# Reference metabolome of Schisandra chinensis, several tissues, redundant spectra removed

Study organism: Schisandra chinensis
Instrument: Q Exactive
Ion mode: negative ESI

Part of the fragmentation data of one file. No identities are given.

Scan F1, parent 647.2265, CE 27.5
> 61.988,96
> 99.045,450
> 121.934,111
> 137.061,333
> 329.141,108
> 493.187,138
> 554.748,101
> 647.227,999

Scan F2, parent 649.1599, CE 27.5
> 99.926,104
> 116.929,999
> 117.929,49

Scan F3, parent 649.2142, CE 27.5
> 60.993,167
> 88.988,999
> 116.929,27
> 191.056,35
> 201.113,52
> 202.117,33
> 203.118,23
> 209.118,47
> 210.122,28

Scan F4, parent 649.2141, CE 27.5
> 60.993,140
> 88.988,999
> 89.024,25

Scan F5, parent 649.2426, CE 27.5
> 61.988,218
> 69.995,266
> 69.999,152
> 99.045,369
> 139.863,102
> 162.839,143
> 276.273,124
> 384.962,118
> 516.893,122
> 649.242,999

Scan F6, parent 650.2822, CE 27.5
> 57.034,20
> 59.014,28
> 87.045,52
> 88.988,78
> 89.025,26
> 295.170,20
> 427.213,29
> 445.222,48
> 463.234,189
> 464.239,22
> 537.270,30
> 547.255,21
> 565.266,999
> 566.268,142

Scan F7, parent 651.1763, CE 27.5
> 99.926,136
> 116.929,999
> 117.929,85
> 118.926,28

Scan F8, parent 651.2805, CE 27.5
> 59.014,999
> 141.017,610
> 591.248,32
> 609.255,27

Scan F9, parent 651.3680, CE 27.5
> 55.079,78
> 79.092,78
> 99.045,82
> 110.124,83
> 150.151,86
> 197.022,251
> 380.088,86
> 451.322,999
> 452.327,141
> 453.336,969
> 454.338,159
> 651.368,634

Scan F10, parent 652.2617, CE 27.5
> 61.988,999
> 68.985,25
> 160.842,58

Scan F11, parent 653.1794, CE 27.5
> 59.058,162
> 61.988,137
> 69.075,999
> 78.959,215
> 99.045,207
> 121.030,321
> 152.996,152
> 183.011,133
> 595.286,163

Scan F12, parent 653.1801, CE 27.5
> 55.033,95
> 69.007,999
> 94.955,107
> 244.163,109
> 249.786,125
> 376.760,122
> 400.255,120
> 499.400,134
